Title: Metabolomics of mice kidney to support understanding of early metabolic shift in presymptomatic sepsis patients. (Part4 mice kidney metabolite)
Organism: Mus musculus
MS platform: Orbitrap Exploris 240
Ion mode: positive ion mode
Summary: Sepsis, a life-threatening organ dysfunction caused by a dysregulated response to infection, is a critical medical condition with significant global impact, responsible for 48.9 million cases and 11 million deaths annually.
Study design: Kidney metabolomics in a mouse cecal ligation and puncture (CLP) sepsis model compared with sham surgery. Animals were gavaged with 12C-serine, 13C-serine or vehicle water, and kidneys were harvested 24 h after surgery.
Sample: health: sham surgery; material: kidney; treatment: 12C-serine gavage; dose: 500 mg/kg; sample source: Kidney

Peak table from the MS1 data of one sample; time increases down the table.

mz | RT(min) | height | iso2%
687.712 | 6.08 | 3.6e5 | -
135.102 | 6.08 | 3.4e5 | -
603.299 | 6.08 | 2.9e5 | -
511.250 | 6.09 | 1.6e6 | -
656.391 | 6.09 | 8.8e5 | -
302.111 | 6.09 | 8.6e5 | -
447.738 | 6.09 | 7.5e5 | -
386.719 | 6.09 | 6.9e5 | -
336.159 | 6.09 | 5.8e5 | -
605.693 | 6.09 | 5.3e5 | -
614.342 | 6.09 | 4.6e5 | -
263.103 | 6.09 | 4.6e5 | -
417.564 | 6.09 | 4.3e5 | -
625.843 | 6.09 | 4.2e5 | -
527.219 | 6.09 | 3.5e5 | -
361.208 | 6.09 | 3.1e5 | -
407.265 | 6.09 | 2.5e5 | -
322.690 | 6.09 | 2.5e5 | -
514.627 | 6.09 | 2.3e5 | -
304.150 | 6.09 | 1.7e5 | -
157.084 | 6.09 | 1.6e5 | -
430.266 | 6.09 | 1.6e5 | -
599.391 | 6.10 | 1.5e6 | 7
571.286 | 6.10 | 9.3e5 | -
609.848 | 6.10 | 8.9e5 | -
349.697 | 6.10 | 4.6e5 | -
488.801 | 6.10 | 3.0e5 | -
247.165 | 6.11 | 1.4e6 | -
332.218 | 6.11 | 1.2e6 | -
507.245 | 6.11 | 3.1e5 | -
388.255 | 6.11 | 2.9e5 | -
690.381 | 6.11 | 2.9e5 | -
213.160 | 6.11 | 2.6e5 | -
316.127 | 6.11 | 2.3e5 | -
586.339 | 6.11 | 2.1e5 | -
502.290 | 6.13 | 1.8e6 | -
676.358 | 6.13 | 1.7e6 | -
601.331 | 6.13 | 7.4e5 | -
359.265 | 6.13 | 5.9e5 | -
700.692 | 6.13 | 4.5e5 | -
457.762 | 6.13 | 4.5e5 | -
276.181 | 6.13 | 4.3e5 | -
222.149 | 6.13 | 3.5e5 | -
574.329 | 6.13 | 3.3e5 | -
117.091 | 6.13 | 2.8e5 | -
113.096 | 6.13 | 2.7e5 | -
261.145 | 6.13 | 2.5e5 | -
158.118 | 6.13 | 2.2e5 | -
433.302 | 6.13 | 1.8e5 | -
115.075 | 6.13 | 1.7e5 | -
177.112 | 6.13 | 1.7e5 | -
86.096 | 6.14 | 1.4e6 | -
393.221 | 6.14 | 1.2e6 | -
507.309 | 6.14 | 1.1e6 | -
225.121 | 6.14 | 9.0e5 | -
223.108 | 6.14 | 7.4e5 | -
290.171 | 6.14 | 6.5e5 | -
348.177 | 6.14 | 5.2e5 | -
670.354 | 6.14 | 3.4e5 | -
331.198 | 6.14 | 2.5e5 | -
322.177 | 6.14 | 2.5e5 | -
83.049 | 6.14 | 2.2e5 | -
570.640 | 6.14 | 1.7e5 | -
886.856 | 6.14 | 1.7e5 | -
345.213 | 6.14 | 1.6e5 | -
203.139 | 6.15 | 1.7e6 | -
640.839 | 6.15 | 1.5e6 | -
474.293 | 6.15 | 1.4e6 | -
146.118 | 6.15 | 1.2e6 | -
556.831 | 6.15 | 8.4e5 | -
414.236 | 6.15 | 7.5e5 | -
276.134 | 6.15 | 7.3e5 | -
401.251 | 6.15 | 6.9e5 | -
314.181 | 6.15 | 6.0e5 | -
132.102 | 6.15 | 5.0e5 | -
563.797 | 6.15 | 4.6e5 | -
600.857 | 6.15 | 4.3e5 | -
616.367 | 6.15 | 2.7e5 | -
190.107 | 6.15 | 2.3e5 | -
665.395 | 6.15 | 2.2e5 | -
285.124 | 6.15 | 2.1e5 | -
247.129 | 6.15 | 1.7e5 | -
227.079 | 6.16 | 9.6e5 | -
508.275 | 6.16 | 8.3e5 | -
146.060 | 6.16 | 7.7e5 | -
830.194 | 6.16 | 7.4e5 | -
829.993 | 6.16 | 7.1e5 | -
830.394 | 6.16 | 6.8e5 | -
677.390 | 6.16 | 6.4e5 | -
352.187 | 6.16 | 6.0e5 | -
585.293 | 6.16 | 5.1e5 | -
830.594 | 6.16 | 4.7e5 | -
698.731 | 6.16 | 4.5e5 | -
487.240 | 6.16 | 4.0e5 | -
622.332 | 6.16 | 3.9e5 | -
297.154 | 6.16 | 3.9e5 | -
508.544 | 6.16 | 3.8e5 | -
632.398 | 6.16 | 3.3e5 | -
72.081 | 6.16 | 3.1e5 | -
719.347 | 6.16 | 3.0e5 | -
283.129 | 6.16 | 2.9e5 | -
262.119 | 6.16 | 2.8e5 | -
520.316 | 6.16 | 2.6e5 | -
690.887 | 6.16 | 2.0e5 | -
751.420 | 6.16 | 2.0e5 | -
359.229 | 6.16 | 1.9e5 | -
669.391 | 6.16 | 1.8e5 | -
253.152 | 6.17 | 1.4e6 | -
368.229 | 6.17 | 1.1e6 | -
417.235 | 6.17 | 1.1e6 | -
461.334 | 6.17 | 7.0e5 | -
514.317 | 6.17 | 5.2e5 | -
130.086 | 6.17 | 4.4e5 | -
527.780 | 6.17 | 4.2e5 | -
554.797 | 6.17 | 4.1e5 | -
535.796 | 6.17 | 4.0e5 | -
241.658 | 6.17 | 4.0e5 | -
387.295 | 6.17 | 3.8e5 | -
483.315 | 6.17 | 3.2e5 | -
752.892 | 6.17 | 3.1e5 | -
251.137 | 6.17 | 2.8e5 | -
669.148 | 6.17 | 2.7e5 | -
419.244 | 6.17 | 2.6e5 | -
482.309 | 6.17 | 2.4e5 | -
713.840 | 6.17 | 2.4e5 | -
690.638 | 6.17 | 2.3e5 | -
185.165 | 6.17 | 2.3e5 | -
681.684 | 6.17 | 2.1e5 | -
833.197 | 6.17 | 2.0e5 | -
282.170 | 6.17 | 1.9e5 | -
872.614 | 6.17 | 1.7e5 | -
827.407 | 6.18 | 1.1e6 | -
621.058 | 6.18 | 8.9e5 | -
269.147 | 6.18 | 6.8e5 | -
312.153 | 6.18 | 5.9e5 | -
620.807 | 6.18 | 5.4e5 | -
199.058 | 6.18 | 4.9e5 | -
415.748 | 6.18 | 4.7e5 | -
400.735 | 6.18 | 3.3e5 | -
134.081 | 6.18 | 2.3e5 | -
201.123 | 6.18 | 2.0e5 | -
574.617 | 6.18 | 1.7e5 | -
117.055 | 6.19 | 1.1e6 | -
497.232 | 6.19 | 6.8e5 | -
475.250 | 6.19 | 6.7e5 | -
541.650 | 6.19 | 6.2e5 | -
192.069 | 6.19 | 4.8e5 | -
144.065 | 6.19 | 4.7e5 | -
490.757 | 6.19 | 3.7e5 | -
382.227 | 6.19 | 3.5e5 | -
209.138 | 6.19 | 3.0e5 | -
120.081 | 6.19 | 2.3e5 | -
534.623 | 6.19 | 2.2e5 | -
166.086 | 6.20 | 1.7e6 | -
289.116 | 6.20 | 1.3e6 | -
259.105 | 6.20 | 1.0e6 | -
820.438 | 6.20 | 5.5e5 | -
615.831 | 6.20 | 4.8e5 | -
786.980 | 6.20 | 4.7e5 | -
786.780 | 6.20 | 4.5e5 | -
786.580 | 6.20 | 4.3e5 | -
393.727 | 6.20 | 4.0e5 | -
282.143 | 6.20 | 3.7e5 | -
594.846 | 6.20 | 3.7e5 | -
615.580 | 6.20 | 3.7e5 | -
326.169 | 6.20 | 3.2e5 | -
787.181 | 6.20 | 3.0e5 | -
647.344 | 6.20 | 2.9e5 | -
439.267 | 6.20 | 2.5e5 | -
260.160 | 6.20 | 2.2e5 | -
407.268 | 6.20 | 1.9e5 | -
462.890 | 6.22 | 8.9e5 | -
243.134 | 6.22 | 7.7e5 | -
693.832 | 6.22 | 7.4e5 | -
569.312 | 6.22 | 6.9e5 | -
735.403 | 6.22 | 6.3e5 | -
371.229 | 6.22 | 5.8e5 | -
389.240 | 6.22 | 4.9e5 | -
411.222 | 6.22 | 4.1e5 | -
261.145 | 6.22 | 3.8e5 | -
373.245 | 6.22 | 3.2e5 | -
490.604 | 6.22 | 3.1e5 | -
391.237 | 6.22 | 3.0e5 | -
171.114 | 6.22 | 2.7e5 | -
404.222 | 6.22 | 1.6e5 | -
599.391 | 6.23 | 1.8e6 | 7
621.766 | 6.23 | 1.2e6 | -
472.241 | 6.23 | 8.4e5 | -
265.122 | 6.23 | 6.0e5 | -
593.345 | 6.23 | 5.1e5 | -
583.642 | 6.23 | 3.7e5 | -
618.857 | 6.23 | 3.4e5 | -
612.353 | 6.23 | 3.2e5 | -
135.102 | 6.23 | 3.1e5 | -
408.740 | 6.23 | 2.6e5 | -
494.223 | 6.23 | 2.4e5 | -
559.321 | 6.23 | 2.4e5 | -
552.279 | 6.23 | 2.2e5 | -
374.238 | 6.23 | 2.2e5 | -
619.829 | 6.23 | 1.9e5 | -
160.097 | 6.23 | 1.6e5 | -
549.986 | 6.24 | 1.6e6 | -
647.398 | 6.24 | 8.6e5 | -
632.859 | 6.24 | 8.3e5 | -
843.141 | 6.24 | 6.5e5 | -
233.150 | 6.24 | 5.7e5 | -
743.431 | 6.24 | 4.9e5 | -
632.608 | 6.24 | 4.4e5 | -
520.785 | 6.24 | 4.2e5 | -
824.476 | 6.24 | 3.0e5 | -
459.766 | 6.24 | 1.9e5 | -
147.076 | 6.25 | 1.5e6 | -
288.155 | 6.25 | 1.0e6 | -
415.261 | 6.25 | 9.0e5 | -
310.138 | 6.25 | 8.2e5 | -
607.865 | 6.25 | 6.4e5 | -
387.297 | 6.25 | 6.0e5 | -
324.156 | 6.25 | 5.5e5 | -
471.263 | 6.25 | 4.6e5 | -
360.202 | 6.25 | 4.5e5 | -
346.138 | 6.25 | 4.2e5 | -
304.187 | 6.25 | 3.7e5 | -
284.081 | 6.25 | 3.7e5 | -
548.481 | 6.25 | 3.6e5 | -
821.967 | 6.25 | 3.0e5 | -
742.930 | 6.25 | 2.1e5 | -
706.392 | 6.25 | 2.0e5 | -
314.208 | 6.26 | 1.2e6 | -
657.976 | 6.26 | 9.0e5 | -
658.177 | 6.26 | 6.3e5 | -
658.377 | 6.26 | 6.2e5 | -
580.807 | 6.26 | 4.9e5 | -
657.776 | 6.26 | 4.4e5 | -
822.218 | 6.26 | 4.4e5 | -
317.111 | 6.26 | 3.7e5 | -
654.376 | 6.26 | 3.4e5 | -
548.648 | 6.26 | 2.9e5 | -
332.182 | 6.26 | 2.6e5 | -
777.731 | 6.26 | 2.2e5 | -
754.425 | 6.26 | 1.7e5 | -
274.176 | 6.27 | 1.3e6 | -
239.137 | 6.27 | 1.2e6 | -
681.352 | 6.27 | 9.6e5 | -
296.158 | 6.27 | 9.6e5 | -
523.293 | 6.27 | 8.5e5 | -
454.571 | 6.27 | 7.9e5 | -
607.273 | 6.27 | 6.9e5 | -
363.243 | 6.27 | 6.7e5 | -
185.128 | 6.27 | 6.6e5 | -
530.294 | 6.27 | 3.7e5 | -
761.905 | 6.27 | 3.3e5 | -
366.166 | 6.27 | 3.1e5 | -
515.794 | 6.27 | 3.1e5 | -
346.690 | 6.27 | 2.8e5 | -
777.064 | 6.27 | 2.6e5 | -
391.564 | 6.27 | 2.5e5 | -
546.294 | 6.27 | 2.3e5 | -
332.218 | 6.27 | 2.2e5 | -
508.272 | 6.28 | 9.6e5 | -
209.138 | 6.28 | 3.3e5 | -
557.245 | 6.28 | 3.1e5 | -
431.250 | 6.28 | 2.3e5 | -
453.251 | 6.28 | 2.1e5 | -
485.640 | 6.28 | 1.8e5 | -
553.281 | 6.28 | 1.7e5 | -
297.144 | 6.28 | 1.6e5 | -
281.113 | 6.29 | 1.6e6 | -
329.218 | 6.29 | 6.9e5 | -
805.907 | 6.29 | 3.8e5 | -
502.324 | 6.29 | 2.7e5 | -
555.314 | 6.29 | 2.5e5 | -
357.213 | 6.29 | 2.0e5 | -
369.678 | 6.29 | 1.9e5 | -
574.320 | 6.29 | 1.8e5 | -
606.323 | 6.30 | 1.3e6 | -
275.160 | 6.30 | 9.9e5 | -
690.789 | 6.30 | 9.1e5 | -
690.589 | 6.30 | 9.1e5 | -
316.187 | 6.30 | 6.6e5 | -
570.804 | 6.30 | 6.3e5 | -
862.984 | 6.30 | 6.2e5 | -
690.990 | 6.30 | 5.8e5 | -
348.138 | 6.30 | 5.2e5 | -
293.150 | 6.30 | 5.1e5 | -
690.391 | 6.30 | 4.8e5 | -
625.003 | 6.30 | 4.5e5 | -
500.585 | 6.30 | 4.4e5 | -
683.366 | 6.30 | 3.7e5 | -
575.826 | 6.30 | 3.6e5 | -
225.123 | 6.30 | 3.2e5 | -
750.374 | 6.30 | 2.4e5 | -
310.165 | 6.30 | 2.2e5 | -
441.788 | 6.32 | 1.7e6 | -
302.208 | 6.32 | 1.3e6 | -
520.964 | 6.32 | 1.2e6 | -
358.207 | 6.32 | 8.9e5 | -
863.235 | 6.32 | 8.4e5 | -
482.274 | 6.32 | 5.9e5 | -
495.756 | 6.32 | 4.8e5 | -
509.298 | 6.32 | 4.6e5 | -
648.682 | 6.32 | 4.4e5 | -
558.094 | 6.32 | 3.8e5 | -
371.193 | 6.32 | 3.7e5 | -
659.373 | 6.32 | 3.6e5 | -
527.356 | 6.32 | 3.2e5 | -
862.734 | 6.32 | 3.1e5 | -
227.175 | 6.32 | 3.1e5 | -
294.861 | 6.32 | 3.0e5 | -
500.814 | 6.32 | 2.4e5 | -
330.212 | 6.32 | 2.1e5 | -
160.097 | 6.32 | 1.9e5 | -
688.360 | 6.32 | 1.9e5 | -
267.134 | 6.33 | 1.6e6 | -
308.161 | 6.33 | 1.4e6 | -
743.456 | 6.33 | 1.2e6 | -
72.081 | 6.33 | 1.1e6 | -
735.862 | 6.33 | 1.1e6 | -
330.143 | 6.33 | 5.6e5 | -
409.208 | 6.33 | 5.1e5 | -
832.439 | 6.33 | 5.1e5 | -
500.356 | 6.33 | 4.8e5 | -
213.160 | 6.33 | 4.7e5 | -
132.102 | 6.33 | 4.5e5 | -
676.905 | 6.33 | 4.4e5 | -
324.190 | 6.33 | 3.8e5 | -
554.313 | 6.33 | 3.8e5 | -
331.095 | 6.33 | 3.2e5 | -
624.832 | 6.33 | 2.7e5 | -
575.990 | 6.33 | 2.6e5 | -
723.379 | 6.33 | 2.5e5 | -
169.086 | 6.33 | 2.2e5 | -
300.191 | 6.33 | 2.2e5 | -
104.071 | 6.33 | 1.9e5 | -
509.279 | 6.34 | 1.0e6 | -
239.137 | 6.34 | 1.0e6 | -
601.854 | 6.34 | 9.7e5 | -
295.165 | 6.34 | 9.5e5 | -
380.218 | 6.34 | 7.4e5 | -
379.712 | 6.34 | 7.0e5 | -
642.316 | 6.34 | 6.1e5 | -
359.266 | 6.34 | 5.4e5 | -
602.658 | 6.34 | 4.5e5 | -
673.039 | 6.34 | 3.6e5 | -
183.102 | 6.34 | 3.1e5 | -
673.708 | 6.34 | 3.0e5 | -
264.181 | 6.34 | 2.6e5 | -
460.314 | 6.34 | 2.6e5 | -
577.313 | 6.34 | 2.4e5 | -
592.842 | 6.34 | 2.4e5 | -
259.105 | 6.35 | 1.1e6 | -
898.632 | 6.35 | 8.4e5 | -
898.832 | 6.35 | 7.3e5 | -
593.780 | 6.35 | 6.4e5 | -
898.432 | 6.35 | 6.2e5 | -
658.856 | 6.35 | 6.0e5 | -
387.272 | 6.35 | 5.6e5 | -
899.032 | 6.35 | 5.1e5 | -
750.883 | 6.35 | 4.7e5 | -
899.233 | 6.35 | 4.6e5 | -
654.855 | 6.35 | 4.0e5 | -
694.905 | 6.35 | 3.3e5 | -
671.384 | 6.35 | 3.3e5 | -
878.139 | 6.35 | 3.0e5 | -
353.722 | 6.35 | 2.8e5 | -
629.593 | 6.35 | 1.8e5 | -
199.144 | 6.35 | 1.7e5 | -
450.749 | 6.36 | 1.1e6 | -
659.107 | 6.36 | 7.6e5 | -
292.129 | 6.36 | 5.9e5 | -
458.309 | 6.36 | 5.4e5 | -
678.339 | 6.36 | 4.2e5 | -
633.678 | 6.36 | 3.8e5 | -
437.240 | 6.36 | 3.3e5 | -
878.808 | 6.36 | 3.2e5 | -
418.265 | 6.36 | 3.0e5 | -
816.920 | 6.36 | 2.8e5 | -
531.314 | 6.36 | 2.7e5 | -
172.133 | 6.36 | 2.6e5 | -
689.854 | 6.36 | 2.5e5 | -
821.445 | 6.37 | 1.4e6 | -
590.334 | 6.37 | 1.3e6 | -
327.202 | 6.37 | 1.3e6 | -
726.895 | 6.37 | 1.3e6 | -
547.966 | 6.37 | 1.1e6 | -
598.393 | 6.37 | 9.5e5 | -
467.734 | 6.37 | 8.9e5 | -
627.591 | 6.37 | 8.5e5 | -
299.700 | 6.37 | 7.9e5 | -
627.340 | 6.37 | 7.1e5 | -
521.264 | 6.37 | 5.7e5 | -
561.957 | 6.37 | 5.3e5 | -
503.325 | 6.37 | 5.0e5 | -
573.814 | 6.37 | 4.7e5 | -
781.392 | 6.37 | 4.1e5 | -
653.738 | 6.37 | 4.0e5 | -
364.701 | 6.37 | 4.0e5 | -
912.482 | 6.37 | 3.6e5 | -
441.264 | 6.37 | 3.6e5 | -
508.791 | 6.37 | 3.2e5 | -
252.166 | 6.37 | 2.7e5 | -
